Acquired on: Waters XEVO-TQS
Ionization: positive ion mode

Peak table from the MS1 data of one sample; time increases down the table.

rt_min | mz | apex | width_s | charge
0.80 | 116.651 | 2.0e6 | 18 | -
0.80 | 159.174 | 2.0e6 | 12 | -
0.80 | 188.952 | 2.0e6 | 22 | -
0.80 | 116.266 | 1.9e6 | 33 | -
0.80 | 124.976 | 1.5e6 | 14 | -
0.83 | 142.651 | 2.6e6 | 75 | -
0.83 | 293.073 | 1.8e6 | 27 | -
0.83 | 145.982 | 1.6e6 | 16 | -
0.87 | 133.942 | 6.1e6 | 12 | -
0.87 | 133.622 | 5.5e6 | 6 | -
0.87 | 134.198 | 5.5e6 | 16 | -
0.87 | 134.262 | 5.0e6 | 10 | -
0.87 | 133.686 | 4.6e6 | 12 | -
0.87 | 116.074 | 3.2e6 | 18 | -
0.87 | 116.715 | 2.4e6 | 43 | -
0.87 | 194.203 | 2.2e6 | 16 | -
0.87 | 139.129 | 2.2e6 | 16 | -
0.87 | 115.818 | 2.1e6 | 20 | -
0.87 | 403.206 | 1.7e6 | 12 | -
0.87 | 178.898 | 1.6e6 | 14 | -
0.90 | 179.154 | 2.2e6 | 37 | -
0.93 | 118.892 | 2.3e6 | 18 | -
0.93 | 116.010 | 2.3e6 | 39 | -
0.93 | 115.882 | 2.1e6 | 22 | -
0.93 | 100.640 | 2.0e6 | 12 | -
0.93 | 193.819 | 1.6e6 | 18 | -
0.97 | 88.215 | 3.9e6 | 86 | -
0.97 | 148.479 | 2.8e6 | 18 | -
0.97 | 116.843 | 2.5e6 | 14 | -
0.97 | 116.907 | 2.5e6 | 39 | -
0.97 | 87.447 | 2.1e6 | 35 | -
0.97 | 235.058 | 1.9e6 | 16 | -
0.97 | 188.824 | 1.8e6 | 31 | -
1.00 | 129.267 | 2.5e6 | 12 | -
1.00 | 143.036 | 2.2e6 | 41 | -
1.00 | 160.391 | 1.8e6 | 18 | -
1.04 | 86.806 | 6.6e6 | 77 | -
1.04 | 225.133 | 2.7e6 | 18 | -
1.04 | 157.060 | 2.1e6 | 16 | -
1.04 | 157.829 | 1.4e6 | 12 | -
1.07 | 181.780 | 2.3e6 | 59 | -
1.10 | 220.778 | 4.6e6 | 53 | -
1.10 | 220.586 | 3.7e6 | 27 | -
1.10 | 296.275 | 3.7e6 | 14 | -
1.10 | 220.650 | 3.6e6 | 27 | -
1.10 | 222.507 | 3.1e6 | 16 | -
1.10 | 150.400 | 2.9e6 | 55 | -
1.10 | 143.164 | 2.8e6 | 27 | -
1.10 | 126.833 | 2.7e6 | 10 | -
1.10 | 223.148 | 2.3e6 | 67 | -
1.10 | 113.384 | 2.1e6 | 24 | -
1.14 | 220.906 | 5.4e6 | 16 | -
1.14 | 220.842 | 4.4e6 | 24 | -
1.14 | 221.098 | 4.3e6 | 122 | -
1.14 | 221.163 | 4.1e6 | 37 | -
1.14 | 221.291 | 4.0e6 | 27 | -
1.14 | 223.084 | 3.4e6 | 37 | -
1.14 | 221.611 | 3.4e6 | 37 | -
1.14 | 222.571 | 3.1e6 | 37 | -
1.14 | 223.020 | 3.1e6 | 41 | -
1.14 | 221.355 | 2.8e6 | 27 | -
1.14 | 222.443 | 2.7e6 | 41 | -
1.14 | 295.634 | 2.6e6 | 27 | -
1.14 | 129.651 | 2.3e6 | 24 | -
1.14 | 160.070 | 1.9e6 | 12 | -
1.14 | 84.629 | 1.9e6 | 22 | -
1.14 | 117.355 | 1.5e6 | 14 | -
1.17 | 295.827 | 4.4e6 | 29 | -
1.17 | 296.147 | 3.9e6 | 22 | -
1.17 | 125.937 | 3.1e6 | 18 | -
1.17 | 174.031 | 2.3e6 | 16 | -
1.21 | 295.763 | 4.1e6 | 14 | -
1.21 | 295.955 | 3.9e6 | 24 | -
1.21 | 296.339 | 3.4e6 | 20 | -
1.21 | 117.163 | 3.3e6 | 43 | -
1.21 | 296.211 | 3.1e6 | 33 | -
1.21 | 117.227 | 3.0e6 | 12 | -
1.21 | 85.269 | 2.9e6 | 22 | -
1.21 | 199.198 | 2.8e6 | 22 | -
1.21 | 117.291 | 2.8e6 | 27 | -
1.21 | 74.382 | 2.7e6 | 53 | -
1.21 | 181.908 | 2.6e6 | 29 | -
1.21 | 115.690 | 1.5e6 | 27 | -
1.24 | 149.888 | 5.5e6 | 92 | -
1.24 | 221.227 | 4.0e6 | 57 | -
1.24 | 223.212 | 3.7e6 | 104 | -
1.24 | 84.373 | 3.7e6 | 18 | -
1.24 | 295.891 | 3.2e6 | 35 | -
1.24 | 222.827 | 2.7e6 | 12 | -
1.24 | 119.084 | 2.6e6 | 31 | -
1.27 | 101.024 | 5.5e6 | 84 | -
1.27 | 100.768 | 5.2e6 | 53 | -
1.27 | 100.832 | 4.9e6 | 90 | -
1.27 | 223.340 | 3.9e6 | 20 | -
1.27 | 87.383 | 3.5e6 | 43 | -
1.27 | 68.682 | 3.1e6 | 35 | -
1.31 | 83.924 | 5.2e6 | 12 | -
1.31 | 296.083 | 3.0e6 | 18 | -
1.31 | 298.068 | 2.8e6 | 14 | -
1.31 | 69.194 | 2.8e6 | 57 | -
1.31 | 170.637 | 2.6e6 | 51 | -
1.31 | 149.568 | 2.6e6 | 33 | -
1.31 | 179.026 | 2.6e6 | 20 | -
1.31 | 179.346 | 2.5e6 | 12 | -
1.34 | 224.172 | 8.7e6 | 57 | -
1.34 | 134.134 | 4.8e6 | 47 | -
1.34 | 133.686 | 3.9e6 | 41 | -
1.34 | 149.824 | 3.9e6 | 104 | -
1.34 | 100.704 | 3.7e6 | 135 | -
1.34 | 220.714 | 3.5e6 | 53 | -
1.34 | 224.556 | 2.5e6 | 35 | -
1.34 | 133.173 | 2.3e6 | 14 | -
1.34 | 82.836 | 2.2e6 | 10 | -
1.34 | 140.986 | 1.9e6 | 29 | -
1.38 | 111.015 | 1.3e7 | 8 | -
1.38 | 110.823 | 1.2e7 | 10 | -
1.38 | 110.759 | 1.2e7 | 10 | -
1.38 | 223.980 | 9.3e6 | 49 | -
1.38 | 224.044 | 9.1e6 | 35 | -
1.38 | 223.916 | 8.7e6 | 49 | -
1.38 | 86.935 | 8.1e6 | 37 | -
1.38 | 224.108 | 7.9e6 | 59 | -
1.38 | 87.191 | 7.2e6 | 10 | -
1.38 | 223.852 | 7.2e6 | 73 | -
1.38 | 223.660 | 6.2e6 | 57 | -
1.38 | 133.750 | 5.1e6 | 27 | -
1.38 | 133.878 | 4.8e6 | 77 | -
1.38 | 87.319 | 4.6e6 | 24 | -
1.38 | 128.819 | 4.4e6 | 67 | -
1.38 | 221.034 | 4.1e6 | 122 | -
1.38 | 296.019 | 3.6e6 | 41 | -
1.38 | 85.910 | 3.1e6 | 20 | -
1.38 | 182.228 | 2.5e6 | 20 | -
1.38 | 141.947 | 2.4e6 | 8 | -
1.38 | 141.819 | 2.4e6 | 16 | -
1.38 | 139.129 | 2.3e6 | 24 | -
1.41 | 223.724 | 7.3e6 | 39 | -
1.41 | 149.760 | 5.0e6 | 82 | -
1.41 | 134.262 | 4.6e6 | 47 | -
1.41 | 112.296 | 4.0e6 | 16 | -
1.41 | 114.281 | 3.7e6 | 106 | -
1.41 | 133.558 | 3.5e6 | 37 | -
1.41 | 142.715 | 3.5e6 | 33 | -
1.41 | 222.379 | 3.4e6 | 63 | -
1.41 | 142.780 | 3.1e6 | 47 | -
1.41 | 222.891 | 2.7e6 | 69 | -
1.41 | 142.011 | 2.4e6 | 8 | -
1.41 | 138.745 | 2.3e6 | 29 | -
1.41 | 133.109 | 2.2e6 | 22 | -
1.44 | 224.236 | 8.5e6 | 33 | -
1.44 | 224.300 | 6.9e6 | 57 | -
1.44 | 134.326 | 3.2e6 | 51 | -
1.44 | 128.626 | 3.2e6 | 27 | -
1.44 | 128.562 | 2.9e6 | 31 | -
1.44 | 148.863 | 2.8e6 | 71 | -
1.44 | 116.202 | 1.9e6 | 20 | -
1.48 | 239.157 | 1.2e7 | 8 | -
1.48 | 238.964 | 1.0e7 | 10 | -
1.48 | 238.772 | 1.0e7 | 12 | -
1.48 | 239.221 | 9.8e6 | 10 | -
1.48 | 239.093 | 9.7e6 | 10 | -
1.48 | 239.285 | 9.2e6 | 14 | -
1.48 | 239.028 | 9.1e6 | 10 | -
1.48 | 238.836 | 8.8e6 | 12 | -
1.48 | 238.708 | 8.2e6 | 12 | -
1.48 | 224.364 | 6.4e6 | 45 | -
1.48 | 239.477 | 5.9e6 | 8 | -
1.48 | 238.644 | 5.8e6 | 12 | -
1.48 | 224.428 | 5.7e6 | 59 | -
1.48 | 114.153 | 5.2e6 | 55 | -
1.48 | 133.622 | 4.7e6 | 22 | -
1.48 | 134.070 | 4.5e6 | 37 | -
1.48 | 113.705 | 4.4e6 | 49 | -
1.48 | 113.641 | 4.0e6 | 33 | -
1.48 | 113.577 | 4.0e6 | 14 | -
1.48 | 129.203 | 3.5e6 | 37 | -
1.48 | 178.898 | 3.5e6 | 22 | -
1.48 | 101.344 | 3.5e6 | 22 | -
1.48 | 112.680 | 3.5e6 | 16 | -
1.48 | 139.001 | 3.3e6 | 22 | -
1.48 | 145.918 | 2.7e6 | 22 | -
1.48 | 236.147 | 2.7e6 | 12 | -
1.51 | 111.143 | 1.0e7 | 27 | -
1.51 | 239.349 | 1.0e7 | 12 | -
1.51 | 111.335 | 8.9e6 | 31 | -
1.51 | 239.413 | 8.2e6 | 10 | -
1.51 | 238.900 | 7.2e6 | 12 | -
1.51 | 113.961 | 6.2e6 | 43 | -
1.51 | 128.370 | 5.9e6 | 73 | -
1.51 | 133.942 | 5.9e6 | 33 | -
1.51 | 113.833 | 4.9e6 | 29 | -
1.51 | 114.217 | 4.8e6 | 59 | -
1.51 | 98.078 | 4.4e6 | 43 | -
1.51 | 134.006 | 4.2e6 | 92 | -
1.51 | 177.553 | 3.8e6 | 27 | -
1.51 | 178.514 | 3.3e6 | 90 | -
1.51 | 114.409 | 3.1e6 | 45 | -
1.51 | 116.779 | 3.1e6 | 14 | -
1.51 | 111.463 | 2.8e6 | 14 | -
1.51 | 139.770 | 2.7e6 | 18 | -
